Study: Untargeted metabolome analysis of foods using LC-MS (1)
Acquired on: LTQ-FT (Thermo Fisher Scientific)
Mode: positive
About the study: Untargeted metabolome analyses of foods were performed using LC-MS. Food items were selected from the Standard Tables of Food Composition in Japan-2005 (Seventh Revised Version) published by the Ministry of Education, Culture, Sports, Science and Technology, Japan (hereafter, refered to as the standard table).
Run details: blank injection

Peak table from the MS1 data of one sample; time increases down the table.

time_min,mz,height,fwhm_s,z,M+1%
46.70,325.210,2.6e3,32,-,-
46.73,613.765,3.8e3,10,-,-
46.73,266.232,2.9e3,59,-,-
46.80,789.137,3.8e3,12,-,-
46.86,690.504,5.5e3,32,-,-
46.89,613.794,5.0e3,21,-,-
46.93,613.785,5.4e3,27,-,-
46.93,789.148,4.0e3,25,-,-
46.96,249.206,3.1e3,29,-,-
46.96,394.587,3.1e3,21,-,-
46.96,424.939,3.0e3,19,-,-
47.02,613.811,3.1e3,15,-,-
47.12,690.474,4.5e3,7,-,-
47.12,392.287,4.0e3,29,-,-
47.21,552.404,3.3e3,44,-,-
47.21,394.579,2.7e3,27,-,-
47.24,789.134,3.9e3,21,-,-
47.24,1380.948,3.4e3,11,-,-
47.27,789.156,4.2e3,13,-,-
47.27,394.585,3.0e3,15,-,-
47.27,424.938,2.9e3,10,-,-
47.34,552.393,4.1e3,8,-,-
47.37,789.142,3.6e3,8,-,-
47.40,613.751,5.3e3,25,-,-
47.40,552.379,3.7e3,29,-,-
47.40,394.563,2.5e3,27,-,-
47.43,613.740,5.9e3,8,-,-
47.43,690.462,5.6e3,10,-,-
47.43,789.098,3.9e3,31,-,-
47.43,552.369,3.9e3,6,-,-
47.43,394.552,3.3e3,17,-,-
47.43,460.312,2.5e3,21,-,-
47.47,249.206,3.2e3,45,-,-
47.50,613.766,4.5e3,14,-,-
47.53,325.210,2.5e3,35,-,-
47.63,392.287,3.7e3,15,-,-
47.75,1380.935,3.2e3,26,-,-
47.79,789.119,4.9e3,31,-,-
47.82,394.566,3.9e3,16,-,-
47.82,424.917,3.7e3,20,-,-
47.82,1380.909,3.3e3,41,-,-
47.82,460.326,2.8e3,51,-,-
47.85,249.206,3.1e3,54,-,-
47.89,392.287,4.4e3,30,-,-
47.92,613.773,5.2e3,18,-,-
47.96,552.389,4.3e3,24,-,-
47.96,394.572,3.0e3,26,-,-
47.99,690.490,6.0e3,47,-,-
47.99,424.924,2.8e3,20,-,-
47.99,920.630,2.7e3,33,-,-
48.02,552.398,3.5e3,31,-,-
48.12,690.469,5.7e3,10,-,-
48.12,613.754,5.4e3,8,-,-
48.12,789.105,4.3e3,6,-,-
48.12,552.377,3.5e3,8,-,-
48.22,613.815,3.7e3,10,-,-
48.25,552.424,3.3e3,8,-,-
48.25,424.945,2.5e3,10,-,-
48.28,394.588,2.9e3,11,-,-
48.34,690.508,5.8e3,17,-,-
48.41,516.971,4.6e3,1317,-,-
48.41,198.185,3.0e3,235,-,-
48.41,845.073,2.7e3,1315,-,-
48.44,424.932,2.8e3,21,-,-
48.47,690.532,5.1e3,27,-,-
48.47,613.810,5.0e3,13,-,-
48.53,392.287,4.0e3,53,-,-
48.56,789.151,4.7e3,31,-,-
48.56,552.413,4.5e3,41,-,-
48.56,424.936,3.5e3,28,-,-
48.56,1380.971,3.2e3,15,-,-
48.60,266.232,2.6e3,32,-,-
48.63,613.773,4.6e3,27,-,-
48.72,789.121,4.5e3,9,-,-
48.76,394.581,3.6e3,39,-,-
48.76,460.344,2.6e3,13,-,-
48.82,613.788,5.6e3,20,-,-
48.85,1380.952,3.3e3,17,-,-
48.97,394.583,2.7e3,21,-,-
49.03,690.500,5.8e3,17,-,-
49.03,552.404,3.8e3,24,-,-
49.03,249.206,3.3e3,111,-,-
49.03,394.576,3.0e3,36,-,-
49.07,613.779,5.8e3,34,-,-
49.07,789.137,4.6e3,21,-,-
49.07,325.210,2.6e3,17,-,-
49.20,552.418,3.9e3,51,-,-
49.20,394.591,3.1e3,10,-,-
49.20,424.944,3.0e3,13,-,-
49.23,613.799,5.8e3,34,-,-
49.23,789.165,4.5e3,26,-,-
49.26,690.529,5.9e3,13,-,-
49.44,613.772,4.1e3,17,-,-
49.44,552.397,3.0e3,11,-,-
49.47,613.814,4.4e3,15,-,-
49.51,424.940,3.8e3,36,-,-
49.51,394.585,3.3e3,28,-,-
49.54,690.496,5.8e3,23,-,-
49.57,789.151,4.5e3,27,-,-
49.61,1380.984,3.2e3,59,-,-
